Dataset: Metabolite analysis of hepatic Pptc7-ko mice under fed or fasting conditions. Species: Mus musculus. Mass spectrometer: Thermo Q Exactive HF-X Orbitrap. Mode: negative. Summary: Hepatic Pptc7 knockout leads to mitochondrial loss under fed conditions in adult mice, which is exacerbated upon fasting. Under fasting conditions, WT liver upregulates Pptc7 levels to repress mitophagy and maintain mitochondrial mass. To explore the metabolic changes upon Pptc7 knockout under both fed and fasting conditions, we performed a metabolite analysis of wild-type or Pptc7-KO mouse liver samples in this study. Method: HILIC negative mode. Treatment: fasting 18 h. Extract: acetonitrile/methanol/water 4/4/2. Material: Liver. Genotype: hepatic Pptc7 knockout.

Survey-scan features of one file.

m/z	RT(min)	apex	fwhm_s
141.1234	7.72	1.0e6	9
476.2784	7.72	9.9e5	4
215.0534	7.73	2.8e6	4
129.0185	7.74	1.8e6	12
484.3648	7.75	3.4e6	3
285.0940	7.75	1.9e6	4
242.0782	7.75	1.3e6	6
148.9694	7.75	1.1e6	31
112.9847	7.76	5.4e6	33
99.0078	7.76	2.6e6	11
248.9733	7.76	2.4e6	380
155.8734	7.76	1.5e6	28
148.9058	7.76	7.3e5	9
482.3492	7.77	2.7e6	2
280.0675	7.77	2.0e6	7
255.0188	7.77	1.9e6	15
277.2174	7.77	1.7e6	4
524.2787	7.77	1.4e6	4
329.0169	7.77	1.0e6	9
157.8714	7.77	8.7e5	24
281.0515	7.78	5.6e6	7
263.0409	7.78	5.2e6	8
185.0118	7.78	2.5e6	7
148.9904	7.78	2.4e6	8
262.9897	7.78	2.3e6	9
359.0273	7.78	7.4e5	6
129.0185	7.78	2.0e6	4
500.2787	7.78	8.9e5	4
88.8177	7.78	8.8e5	5
243.9680	7.79	4.9e6	5
277.0242	7.79	3.7e6	5
87.0079	7.79	3.5e6	6
179.0555	7.79	3.2e6	4
458.3493	7.79	3.1e6	3
307.0350	7.79	2.6e6	5
456.3335	7.79	2.0e6	3
298.9899	7.79	1.8e6	4
291.0574	7.79	1.5e6	5
261.0467	7.79	1.5e6	6
871.6922	7.79	1.3e6	4
205.9628	7.79	1.2e6	9
249.1860	7.79	1.1e6	3
187.0009	7.79	8.6e5	5
584.3579	7.79	8.0e5	4
283.0783	7.79	8.0e5	12
313.0518	7.79	7.1e5	4
155.9513	7.79	6.4e5	5
187.0414	7.80	6.7e6	4
186.0451	7.80	1.5e6	4
222.0111	7.80	1.3e6	4
251.2017	7.81	2.5e6	3
99.9248	7.81	9.4e5	5
89.2736	7.81	8.8e5	3
389.0379	7.81	8.4e5	5
241.2172	7.81	6.7e5	3
478.2943	7.82	1.7e6	4
231.0359	7.82	1.5e6	10
89.2301	7.82	9.3e5	4
146.9821	7.82	7.6e5	6
225.1858	7.83	6.1e6	4
430.3176	7.85	1.1e6	3
476.2786	7.85	8.8e5	4
123.9012	7.85	4.1e6	11
223.1701	7.85	2.6e6	3
582.3785	7.86	4.2e6	4
580.3631	7.86	1.5e6	3
508.3411	7.86	1.5e6	4
761.5826	7.87	5.3e6	3
223.0198	7.87	3.7e6	10
578.3470	7.87	2.6e6	4
619.2897	7.87	2.6e6	3
687.5453	7.87	1.4e6	3
239.0397	7.87	1.2e6	5
305.0232	7.87	9.9e5	8
381.0093	7.87	7.1e5	8
114.0300	7.88	2.8e6	5
220.0321	7.88	2.2e6	4
504.3101	7.88	1.1e6	4
158.9384	7.88	8.9e5	8
141.1265	7.88	7.9e5	8
97.0034	7.89	1.8e6	5
220.9958	7.89	8.4e5	11
199.1700	7.90	4.6e6	3
197.1543	7.90	1.7e6	3
174.9919	7.90	7.8e5	10
114.9354	7.91	1.0e6	6
299.0063	7.92	3.3e6	9
170.9963	7.92	2.4e6	5
140.9860	7.93	7.8e5	6
232.9246	7.94	2.4e6	7
313.9311	7.94	2.0e6	5
130.9913	7.94	9.8e5	6
116.9715	7.95	4.4e6	2
235.9535	7.95	4.3e6	4
144.8656	7.95	3.9e6	2
187.8605	7.95	2.9e6	3
602.3473	7.95	2.5e6	3
286.9121	7.95	2.5e6	3
217.8780	7.95	2.3e6	2
146.8627	7.95	2.1e6	2
225.9263	7.95	1.6e6	3
170.8326	7.95	1.6e6	3
194.8529	7.95	1.5e6	2
626.3472	7.95	1.4e6	3
140.9077	7.95	1.3e6	8
374.9925	7.95	1.3e6	8
288.9090	7.95	1.3e6	2
126.9042	7.95	1.1e6	10
172.8298	7.95	9.4e5	3
141.1232	7.95	9.4e5	4
283.0287	7.95	8.9e5	9
141.0476	7.95	6.6e5	12
216.8802	7.96	4.5e6	2
119.9461	7.96	3.4e6	4
245.8948	7.96	3.2e6	2
219.8451	7.96	2.8e6	2
193.8536	7.96	2.7e6	3
218.8764	7.96	2.6e6	2
258.8189	7.96	1.8e6	2
221.8423	7.96	1.8e6	2
256.8219	7.96	1.6e6	2
253.8268	7.96	1.5e6	2
244.8971	7.96	1.0e6	2
261.8133	7.96	1.0e6	2
232.8534	7.96	9.9e5	3
143.8677	7.96	9.6e5	3
528.3101	7.96	8.6e5	3
184.0097	7.96	6.4e5	9
164.8387	7.97	6.1e6	4
162.8416	7.97	6.0e6	5
166.8351	7.97	3.3e6	4
155.8650	7.97	3.1e6	4
174.8389	7.97	1.9e6	2
172.8419	7.97	1.8e6	4
193.8152	7.97	1.3e6	4
206.9744	7.97	1.1e6	3
96.9689	7.97	8.0e5	3
129.0185	7.98	4.4e6	5
186.9242	7.98	3.7e6	3
261.0550	7.98	8.7e5	3
258.0556	7.98	8.5e5	3
174.0766	7.98	7.7e5	3
159.9048	7.98	3.3e6	3
135.8940	7.98	2.9e6	4
158.8461	7.98	2.4e6	5
215.0324	7.98	1.8e6	4
580.3630	7.98	1.5e6	3
132.8994	7.98	1.4e6	4
175.0243	7.98	1.1e6	5
269.1397	7.98	7.6e5	4
171.1384	7.98	7.5e5	3
256.0593	7.98	7.5e5	3
269.0548	7.98	7.4e5	4
190.0716	7.98	7.0e5	3
268.8009	7.98	6.8e5	4
130.8884	7.99	2.7e6	3
128.8913	7.99	2.5e6	7
619.2896	7.99	2.1e6	3
194.9553	7.99	1.6e6	9
556.3194	7.99	9.8e5	4
506.3262	7.99	9.8e5	3
89.0772	7.99	7.1e5	4
150.8860	7.99	6.5e5	7
578.3471	8.00	2.8e6	3
94.9896	8.00	1.5e6	2
554.3027	8.01	4.2e6	3
504.3101	8.01	2.7e6	3
168.9135	8.01	2.4e6	7
96.9212	8.01	2.0e6	7
211.9299	8.01	1.0e6	11
279.8668	8.01	6.9e5	6
144.8689	8.02	2.6e6	6
146.8660	8.02	2.6e6	6
170.9106	8.02	1.7e6	7
530.3026	8.03	3.0e6	6
96.9867	8.03	1.3e6	4
144.0659	8.03	9.2e5	5
148.8631	8.03	9.1e5	6
172.0973	8.03	7.2e5	5
112.9216	8.04	3.3e6	5
94.9896	8.04	3.1e6	4
209.9340	8.04	2.5e6	6
114.9197	8.04	1.3e6	5
187.0971	8.04	8.7e5	4
151.0254	8.04	8.7e5	5
135.0305	8.04	7.0e5	8
152.9359	8.04	6.6e5	7
142.0502	8.05	3.0e6	4
117.0185	8.05	2.7e6	4
145.0611	8.05	1.7e6	5
108.9011	8.05	1.6e6	6
160.9069	8.05	1.5e6	6
139.8963	8.05	1.1e6	5
110.8981	8.05	9.3e5	6
602.3033	8.05	8.4e5	2
131.0342	8.05	8.0e5	4
212.9279	8.05	6.9e5	7
145.0499	8.05	6.7e5	4
116.0344	8.05	6.6e5	6
141.8942	8.05	6.5e5	6
